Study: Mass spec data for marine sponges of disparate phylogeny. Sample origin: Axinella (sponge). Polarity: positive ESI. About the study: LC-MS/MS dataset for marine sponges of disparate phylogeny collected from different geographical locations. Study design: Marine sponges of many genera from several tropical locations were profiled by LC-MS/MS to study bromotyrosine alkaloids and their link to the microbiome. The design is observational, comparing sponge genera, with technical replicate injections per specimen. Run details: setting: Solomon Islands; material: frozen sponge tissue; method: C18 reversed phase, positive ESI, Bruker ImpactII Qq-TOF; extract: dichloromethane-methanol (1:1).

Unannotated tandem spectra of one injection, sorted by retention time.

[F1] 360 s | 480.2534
#m/z (Th)|intensity
70.0641|100
110.0689|77
466.2473|67
173.9330|67
171.9355|63
159.0884|40
126.0636|38
284.1342|37
466.7482|28
256.1385|27

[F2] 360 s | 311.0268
#m/z (Th)|intensity
171.9366|100
173.9346|96
231.1320|20
243.1319|19
122.0695|15
241.1162|15
260.1581|14
143.9423|11
190.9610|11
229.1161|11
188.9631|10
145.9402|10
201.1105|9
216.0451|9
217.0465|9
148.0849|7
121.0617|7
199.0948|7
258.1426|7
215.1009|6
172.9398|6
217.1166|6

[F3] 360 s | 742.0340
#m/z (Th)|intensity
742.0234|100
137.0800|52
740.0248|46
245.0665|43
381.1398|38
122.0695|31
243.0510|23
364.1136|22
433.0199|15
435.0207|14
120.0539|14
308.0098|12
310.0105|12
352.1134|11
244.0577|11
322.0929|11
260.0775|10
407.1188|9
262.0933|9
312.0238|8
569.0954|8
552.0695|7

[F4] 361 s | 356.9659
#m/z (Th)|intensity
251.8441|100
222.0289|89
223.0275|82
249.8460|53
146.0628|49
253.8420|48
173.9345|42
171.9367|41
120.0538|40
268.8706|33
183.0848|30
162.0754|26
166.0587|25
137.0798|23
270.8681|19
122.0695|18
266.8729|17
121.0609|14
160.0600|14
108.0546|13
136.0491|13
150.0751|12

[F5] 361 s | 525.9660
#m/z (Th)|intensity
324.0047|100
326.0024|98
202.0819|17
294.9785|17
296.9766|16
245.0871|16
325.0068|14
327.0058|12
264.9561|6
254.9552|5
266.9554|5
308.9768|5
136.0738|5
171.9363|5
252.9561|5
306.9781|5
525.9592|4
173.9343|3
224.9625|3
523.9578|3
226.9605|3

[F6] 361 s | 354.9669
#m/z (Th)|intensity
222.0288|100
251.8439|97
223.0279|74
183.0851|64
171.9366|64
173.9348|58
249.8460|51
146.0627|48
166.0587|42
268.8699|39
253.8421|37
120.0539|36
108.0540|24
162.0754|23
137.0804|20
266.8725|20
270.8674|16
122.0699|16
123.0647|16
150.0754|16
160.0597|14
135.0649|11

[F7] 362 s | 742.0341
#m/z (Th)|intensity
742.0239|100
137.0804|72
245.0669|54
381.1403|47
740.0261|45
122.0697|40
243.0516|31
364.1142|27
433.0208|19
308.0100|18
120.0542|17
435.0215|16
352.1143|15
244.0582|14
310.0115|14
407.1201|11
260.0778|11
322.0927|11
262.0934|9
571.0944|9
227.1012|9
312.0240|9

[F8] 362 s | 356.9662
#m/z (Th)|intensity
251.8444|100
222.0291|88
171.9365|80
223.0286|78
173.9348|76
253.8426|51
249.8464|49
120.0538|42
146.0627|39
268.8709|38
162.0751|25
183.0852|25
137.0802|25
266.8727|21
122.0698|20
166.0595|18
270.8687|18
150.0756|17
108.0541|16
160.0606|13
123.0652|12
326.0022|12

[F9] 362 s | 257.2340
#m/z (Th)|intensity
257.2304|100
198.1821|17
114.1010|12
127.1099|10
240.2040|9
72.0804|6
197.1992|4

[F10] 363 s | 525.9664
#m/z (Th)|intensity
324.0047|100
326.0030|93
202.0821|16
294.9790|16
325.0073|15
296.9766|15
245.0870|14
327.0063|9
252.9577|6
254.9554|5
308.9766|5
306.9792|5
171.9367|5
266.9559|5
173.9349|5
246.0923|4
525.9594|4
264.9582|4
70.0652|3

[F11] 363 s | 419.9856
#m/z (Th)|intensity
167.1268|100
169.1423|72
110.0698|27
138.1007|15
168.1296|11
417.9690|10
96.0797|9
153.0640|8
170.1455|6
169.0515|6
170.0904|5
173.9348|4
171.9367|4
136.0846|4
141.0641|3
152.0794|3
152.0443|3
111.0755|2
120.0546|2

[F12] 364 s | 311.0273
#m/z (Th)|intensity
171.9344|100
173.9324|99
148.0829|21
145.9383|12
143.9404|11
122.0680|10
241.1133|10
231.1290|9
243.1285|7
260.1548|7
229.1133|7
201.1077|6
172.9374|6
190.9586|6
303.1595|5
189.1082|5
188.9604|5
174.9354|5
121.0601|5
258.1391|5
134.0678|5
96.0534|5

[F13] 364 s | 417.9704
#m/z (Th)|intensity
167.1245|100
110.0684|22
169.1402|14
168.1274|7
415.9608|4
138.0988|4
136.0835|3
137.0903|2

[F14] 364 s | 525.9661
#m/z (Th)|intensity
324.0006|100
325.9988|93
245.0843|20
296.9736|17
294.9750|16
202.0805|16
325.0038|12
327.0020|11
171.9351|10
252.9547|7
306.9750|6
138.0629|6
136.0716|6
141.0617|6

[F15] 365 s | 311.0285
#m/z (Th)|intensity
171.9329|100
173.9308|94
148.0816|31
143.9392|13
145.9370|13
303.1569|8
231.1269|7
189.1068|7
201.1063|7
260.1526|6
172.9361|6
122.0669|6
160.0816|5
174.9340|5
243.1266|5
136.0823|4
96.0524|4
134.0664|4
277.1783|4
172.0805|4
241.1111|4
229.1114|3

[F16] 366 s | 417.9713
#m/z (Th)|intensity
167.1230|100
169.1385|26
110.0674|25
168.1257|8
138.0975|6
415.9570|3
96.0771|3
136.0817|3
137.0892|2
171.9327|2
173.9309|2

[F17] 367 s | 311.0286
#m/z (Th)|intensity
171.9328|100
173.9306|94
148.0815|34
143.9389|13
145.9369|13
303.1563|10
201.1061|7
189.1065|7
231.1269|7
260.1523|6
172.9360|6
174.9339|6
160.0810|5
136.0819|5
243.1266|5
122.0669|4
96.0524|4
134.0664|4
277.1780|4
172.0804|4
98.0679|3
214.1007|3

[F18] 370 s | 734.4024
#m/z (Th)|intensity
110.0672|100
251.1411|86
223.1470|61
229.0923|60
184.0668|36
479.2269|34
393.2101|33
304.1657|32
322.1759|32
137.0770|28
342.1710|24
201.0978|24
451.2331|20
433.0130|16
308.0026|15
245.0615|15
410.1706|15

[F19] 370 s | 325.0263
#m/z (Th)|intensity
171.9329|100
173.9308|82
143.9389|10
227.0958|9
145.9367|9
215.0966|8
241.1102|8
256.1214|7
188.9590|7
230.0396|7
239.0959|7
259.1215|7
247.1212|7
231.0385|6
190.9564|5
185.0753|5
225.0392|5
172.9363|5
224.0405|4
136.0458|4
138.0620|4
173.0758|4

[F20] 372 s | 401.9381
#m/z (Th)|intensity
399.9265|100
149.0770|88
321.0112|60
323.0090|53
136.0459|47
153.0717|37
110.0676|32
151.0928|23
182.9487|22
184.9470|22
210.9430|21
111.0755|21
242.0956|20
212.9412|19
171.9333|18
214.1015|16
123.0750|16
173.9309|15
304.8638|12
322.0069|12
179.0499|11
186.0600|11

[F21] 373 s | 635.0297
#m/z (Th)|intensity
215.0852|100
257.1057|45
445.0573|27
447.0561|25
203.0857|24
633.0091|24
198.0591|16
122.0670|16
274.1313|12
189.1070|12
216.0879|11
245.1059|11
172.0811|10
232.1116|10
240.0804|9
173.0647|9
162.0973|7
187.0912|7
310.0185|7
403.0374|7
186.0600|6
214.1006|6

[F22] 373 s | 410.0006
#m/z (Th)|intensity
159.1547|100
100.1088|81
407.9892|26
128.1136|19
142.1288|14
173.9310|9
171.9332|8
160.1576|8
111.0879|4
86.0934|4
101.1121|3
251.8387|3
205.0696|2
117.1348|2
253.0070|2

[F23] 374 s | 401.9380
#m/z (Th)|intensity
399.9270|100
149.0772|80
321.0111|51
323.0097|51
136.0458|41
110.0675|33
153.0717|29
182.9493|25
184.9466|25
151.0926|24
242.0956|22
171.9330|20
210.9432|20
111.0753|20
212.9410|19
214.1011|16
173.9311|15
304.8649|15
123.0747|14
186.0596|12
320.0044|12
251.8398|11

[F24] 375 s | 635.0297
#m/z (Th)|intensity
215.0856|100
257.1058|42
445.0588|25
447.0565|24
633.0086|20
203.0861|19
122.0675|16
198.0599|14
216.0883|11
274.1323|10
172.0810|10
245.1063|10
232.1115|9
189.1075|9
173.0652|9
240.0803|9
312.0179|7
403.0379|7
186.0598|6
214.1017|6
310.0193|6
187.0919|6

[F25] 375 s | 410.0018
#m/z (Th)|intensity
159.1548|100
100.1091|74
407.9885|26
128.1142|18
142.1291|12
171.9340|10
173.9312|9
160.1577|7
86.0943|5
101.1121|5
111.0882|3
251.8387|2

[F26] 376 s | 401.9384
#m/z (Th)|intensity
399.9277|100
149.0777|70
323.0093|41
321.0119|39
110.0680|26
182.9494|23
136.0463|23
171.9341|23
173.9322|20
153.0720|18
212.9417|18
242.0960|16
151.0930|16
184.9475|16
210.9436|16
111.0755|14
214.1021|13
123.0749|12
304.8651|12
322.0073|9
179.0506|9
122.0672|8

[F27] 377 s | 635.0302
#m/z (Th)|intensity
215.0862|100
257.1065|50
445.0599|28
447.0578|27
633.0113|22
203.0864|20
122.0678|17
198.0602|16
274.1332|11
240.0803|11
189.1074|11
216.0892|11
245.1074|10
232.1121|9
172.0814|9
187.0914|8
310.0191|8
186.0607|7
173.0658|7
312.0189|6
403.0385|6
448.0584|6

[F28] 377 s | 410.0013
#m/z (Th)|intensity
159.1555|100
100.1093|78
128.1144|21
407.9912|21
173.9317|11
142.1295|10
171.9339|9
160.1586|7
101.1127|5
111.0884|4
251.8398|4
86.0943|3

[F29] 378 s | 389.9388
#m/z (Th)|intensity
122.0692|100
173.9341|19
171.9361|15
110.0694|15
387.9337|14
80.0489|12
330.8849|12
139.0955|8
249.9696|7
123.0719|7
251.9671|6
332.8820|6
251.8437|6
328.8872|5

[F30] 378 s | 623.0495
#m/z (Th)|intensity
148.0844|100
621.0407|70
160.0845|25
122.0697|20
242.0997|13
432.0547|12
149.0875|11
260.1575|9
430.0563|8
248.1584|7
84.0548|7
620.0446|7
312.0225|7
243.1312|6
201.1096|6
177.1111|6
231.1318|6
539.9979|6
229.1160|5
110.0700|5
218.1362|5
450.1119|4

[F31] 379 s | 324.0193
#m/z (Th)|intensity
171.9389|100
173.9369|91
242.0911|21
257.1144|13
227.1036|11
145.9421|10
143.9444|10
254.1145|8
271.1405|6
174.9394|5
247.1298|4
172.9418|4
215.1023|4
237.0876|4
286.1409|4
243.0945|4
224.0448|4
231.0471|3
239.1033|3
223.0397|3
274.1405|3
188.9655|3

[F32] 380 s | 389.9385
#m/z (Th)|intensity
122.0711|100
389.9379|29
173.9366|21
171.9394|18
110.0717|17
387.9394|16
330.8897|14
80.0498|11
249.9728|8
251.9710|7
328.8921|6
251.8470|6
139.0975|6
332.8874|6
171.0540|5

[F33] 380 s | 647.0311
#m/z (Th)|intensity
647.0304|100
271.1415|74
254.1146|71
645.0309|43
227.1035|38
257.1141|31
442.0733|25
444.0708|24
239.1034|19
286.1406|18
272.1438|15
297.1207|15
425.0475|14
237.0885|14
427.0462|14
242.0913|10
255.1157|8
445.0732|7
215.1042|7
457.0726|7
459.0697|7
256.1309|6

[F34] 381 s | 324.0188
#m/z (Th)|intensity
171.9398|100
173.9378|88
242.0919|21
257.1155|13
227.1047|11
145.9428|10
143.9444|8
254.1161|7
174.9411|6
247.1300|6
271.1424|5
224.0470|5
172.9426|5
237.0900|5
259.1305|5
225.0474|4
215.1039|4
130.0688|4
214.0984|4
286.1430|3
239.1039|3
188.9663|3

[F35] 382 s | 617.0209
#m/z (Th)|intensity
239.1047|100
617.0222|56
256.1314|47
242.1045|45
430.0640|45
615.0230|29
227.1046|28
122.0717|26
432.0625|24
148.0870|17
429.0626|16
240.1070|15
200.0827|13
427.0647|13
225.0783|12
199.0987|10
273.1577|9
216.0887|9
282.1111|8
230.1044|8
241.1203|7
257.1347|7

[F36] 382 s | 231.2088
#m/z (Th)|intensity
231.2092|100
109.1016|6
223.1932|6
96.0813|5
224.2015|3

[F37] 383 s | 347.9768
#m/z (Th)|intensity
171.9399|100
173.9380|85
251.8487|70
241.1207|61
229.1213|52
249.8508|41
121.0640|35
258.1477|27
217.1211|26
253.8466|24
199.0989|23
254.9980|20
115.0640|20
215.0440|18
134.0718|17
216.0432|16
146.0721|16
187.0987|15
188.9666|15
175.0981|14
190.9646|12
253.9996|10

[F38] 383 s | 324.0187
#m/z (Th)|intensity
171.9398|100
173.9379|85
242.0924|16
257.1161|12
227.1054|12
143.9449|8
145.9428|8
254.1163|8
224.0462|6
215.1051|6
247.1315|6
225.0471|6
271.1422|5
259.1308|5
172.9433|5
174.9408|5
190.9639|4
185.0827|4
188.9672|4
237.0891|4
202.9649|3
130.0690|3

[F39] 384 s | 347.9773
#m/z (Th)|intensity
171.9393|100
173.9371|87
251.8476|67
241.1197|64
229.1198|47
121.0635|40
249.8498|37
253.8465|25
217.1199|23
199.0979|21
258.1465|21
134.0713|18
115.0637|18
175.0976|16
215.0423|16
188.9658|15
187.0976|14
216.0423|14
254.9973|14
146.0716|14
122.0712|12
231.1357|12

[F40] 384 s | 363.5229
#m/z (Th)|intensity
171.9391|100
173.9371|78
137.0822|57
121.0636|38
215.1036|21
251.8485|20
188.9658|16
190.9633|16
163.0979|13
164.1051|12
241.1197|11
249.8503|10
135.0658|9
229.1195|7
145.9595|7
149.0821|7
258.1461|7
253.8471|7
229.0768|7
348.1226|7
172.9414|7
120.0560|7

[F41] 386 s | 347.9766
#m/z (Th)|intensity
171.9387|100
173.9366|83
251.8470|64
241.1190|54
229.1190|39
249.8493|34
121.0632|34
199.0970|23
253.8449|23
217.1190|21
258.1458|19
115.0630|18
187.0978|16
175.0976|15
134.0712|14
215.0422|14
188.9652|14
231.1341|14
146.0711|13
216.0417|13
122.0714|13
254.9963|12

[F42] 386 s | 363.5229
#m/z (Th)|intensity
171.9388|100
173.9368|85
137.0818|62
121.0630|47
251.8468|21
163.0972|19
188.9650|18
190.9630|18
164.1048|16
241.1187|15
215.1033|13
249.8492|10
229.1188|10
149.0818|8
253.8455|8
135.0663|7
200.9648|7
145.9419|6
258.1453|6
143.9444|6
199.0971|6
175.0665|6

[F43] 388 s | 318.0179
#m/z (Th)|intensity
171.9389|100
173.9368|88
145.9422|10
188.9660|10
122.0715|9
143.9442|9
257.1141|9
190.9640|9
215.0924|8
174.9401|7
274.1409|7
124.0873|7
137.0824|6
172.9432|5
245.1161|5
120.0561|5
145.9589|5
128.0697|4
146.0716|4

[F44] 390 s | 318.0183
#m/z (Th)|intensity
171.9392|100
173.9371|79
122.0715|11
143.9442|10
145.9424|10
188.9655|10
257.1147|8
215.0933|8
190.9645|8
124.0867|7
274.1414|7
245.1155|5
174.9417|5
120.0559|5
137.0822|5

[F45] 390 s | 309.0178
#m/z (Th)|intensity
171.9390|100
173.9368|75
148.0865|15
229.1196|12
122.0712|12
241.1200|9
143.9440|8
227.1034|8
145.9424|7
172.9422|6
190.9630|6
231.1350|6
188.9658|6
256.1300|6
134.0721|5
239.1041|5
189.1136|5
199.0968|5
303.1686|5
215.0420|5
217.1188|4
201.1140|4

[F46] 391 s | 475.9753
#m/z (Th)|intensity
110.0714|100
475.9756|29
473.9776|11
173.9369|10
171.9396|7
111.0738|5
98.0714|4
122.0714|2

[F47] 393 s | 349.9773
#m/z (Th)|intensity
171.9389|100
173.9368|99
251.8470|63
241.1193|36
253.8453|33
249.8492|29
121.0632|28
229.1189|25
258.1452|23
148.0865|18
199.0973|16
215.1033|16
217.1192|14
115.0634|13
215.0418|12
188.9650|10
231.1348|10
146.0708|10
134.0709|10
216.0421|10
145.9421|9
96.0558|9

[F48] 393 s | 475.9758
#m/z (Th)|intensity
110.0712|100
475.9746|43
473.9768|19
173.9369|8
171.9390|7
111.0741|6
98.0714|3
153.0766|2
127.0976|2
122.0710|2

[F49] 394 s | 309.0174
#m/z (Th)|intensity
171.9388|100
173.9368|81
148.0868|17
241.1191|13
143.9441|13
122.0714|10
229.1188|9
145.9420|7
239.1040|7
256.1292|7
227.1041|6
121.0630|6
199.0971|5
190.9639|5
188.9664|5
110.0712|5
303.1673|5
217.1189|5
96.0560|4
172.9422|4
231.1352|4
134.0704|4

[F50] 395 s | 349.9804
#m/z (Th)|intensity
171.9384|100
173.9363|99
251.8468|68
249.8486|33
253.8447|33
148.0863|28
241.1188|23
229.1183|17
121.0631|13
258.1449|13
231.1346|12
303.1669|12
215.1030|10
199.0968|9
189.1121|9
217.1187|9
145.9420|8
134.0705|8
201.1124|8
215.0410|8
260.1611|8
277.1868|8

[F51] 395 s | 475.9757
#m/z (Th)|intensity
110.0709|100
475.9734|46
473.9756|19
111.0737|5
173.9363|5
171.9384|5
98.0712|3
153.0770|2

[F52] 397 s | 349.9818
#m/z (Th)|intensity
171.9386|100
173.9366|95
251.8469|65
148.0865|34
253.8449|31
249.8488|31
303.1667|16
241.1187|13
189.1130|11
231.1346|10
121.0633|10
201.1125|10
277.1877|9
143.9441|9
260.1617|9
223.8521|9
145.9421|8
229.1182|7
258.1455|7
243.1347|7
199.0968|6
136.0870|6

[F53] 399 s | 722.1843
#m/z (Th)|intensity
698.9598|100
148.0866|94
700.9583|81
450.1185|42
448.1208|34
359.1711|31
696.9614|29
702.9566|27
630.3248|25
699.9639|24
446.2047|23
160.0864|22
701.9613|21
245.1281|18
217.1333|17
241.1194|14
428.1941|12
541.2768|10
386.2039|10
559.2883|10
631.3262|10
613.3005|9

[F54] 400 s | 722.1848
#m/z (Th)|intensity
148.0867|100
700.9576|95
698.9601|88
448.1195|52
450.1187|44
359.1704|36
696.9606|34
160.0865|29
702.9567|29
446.2029|28
630.3247|28
701.9617|26
699.9624|24
217.1329|20
245.1273|17
613.2994|14
449.1235|12
428.1941|12
241.1199|11
149.0886|11
612.3145|10
541.2773|10

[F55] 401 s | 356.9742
#m/z (Th)|intensity
171.9386|100
173.9366|98
251.8472|70
215.0922|38
249.8490|31
257.1136|31
253.8453|28
189.1124|23
177.0873|17
172.0866|17
274.1405|15
129.0605|14
143.9440|14
203.0928|13
190.9630|11
268.8740|11
188.9655|11
245.1138|11
223.8525|10
187.0977|10
173.0706|9
207.0988|9

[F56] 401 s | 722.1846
#m/z (Th)|intensity
148.0865|100
698.9602|98
700.9579|88
448.1201|41
450.1180|41
696.9610|33
702.9555|30
359.1712|30
446.2028|26
701.9600|25
699.9620|23
630.3244|23
160.0862|21
217.1330|17
245.1271|17
241.1188|12
559.2879|12
386.2019|11
541.2769|11
428.1926|11
613.3012|10
531.2917|10

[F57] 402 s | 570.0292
#m/z (Th)|intensity
160.0865|100
538.0018|28
177.1132|23
348.0449|15
148.0866|14
350.0433|14
536.0032|13
540.0015|12
134.0710|10
161.0893|10
135.0913|6
539.0050|6
118.0649|5
162.1018|5
122.0712|4
537.0055|3
143.0598|3
541.0035|3
178.1161|3
179.1285|2
171.9387|2

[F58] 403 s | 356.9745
#m/z (Th)|intensity
173.9368|100
171.9388|98
251.8472|60
215.0925|34
249.8493|34
257.1141|34
253.8449|33
189.1133|22
274.1412|22
129.0607|20
172.0865|17
188.9658|15
190.9632|15
203.0920|13
245.1142|12
122.0709|11
268.8737|11
145.9422|9
223.8532|9
143.9437|9
177.0874|9
186.0659|8

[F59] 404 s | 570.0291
#m/z (Th)|intensity
160.0865|100
538.0018|29
177.1130|24
348.0445|16
148.0865|15
350.0425|15
540.0000|13
134.0710|13
536.0025|12
161.0894|10
539.0046|6
135.0915|6
118.0649|5
162.1013|5
122.0711|4
171.9387|4
537.0060|4
541.0025|3
143.0596|3
349.0475|3
173.9368|3
179.1285|2

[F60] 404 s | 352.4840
#m/z (Th)|intensity
173.9366|100
171.9388|72
251.8470|61
148.0865|44
253.8451|37
303.1669|17
249.8491|16
189.1131|12
277.1876|11
260.1608|11
201.1131|10
145.9417|10
231.1344|9
143.9438|8
223.8523|8
243.1347|7
160.0867|6
174.9402|6
218.1396|6
248.1610|5
225.8500|5
214.1075|5

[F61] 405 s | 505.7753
#m/z (Th)|intensity
505.7753|100
86.0967|19
173.9369|16
171.9389|14
494.7863|8
136.0747|7
110.0709|6
70.0654|6

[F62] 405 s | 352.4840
#m/z (Th)|intensity
173.9368|100
171.9390|71
251.8473|57
148.0867|40
253.8452|31
303.1673|16
249.8495|14
277.1881|11
189.1131|11
201.1132|10
145.9422|9
231.1349|9
260.1617|9
223.8527|9
174.9399|7
160.0868|7
143.9442|6
243.1359|6
136.0866|5
134.0712|5
248.1613|5
122.0714|5

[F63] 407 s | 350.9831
#m/z (Th)|intensity
171.9390|100
173.9369|93
251.8475|60
148.0867|42
253.8453|31
249.8497|28
303.1676|18
277.1885|14
189.1132|13
201.1136|12
260.1620|11
231.1355|11
143.9440|9
145.9420|9
223.8524|7
243.1352|7
172.9421|6
136.0869|6
160.0868|6
174.9404|5
248.1616|5
134.0707|5
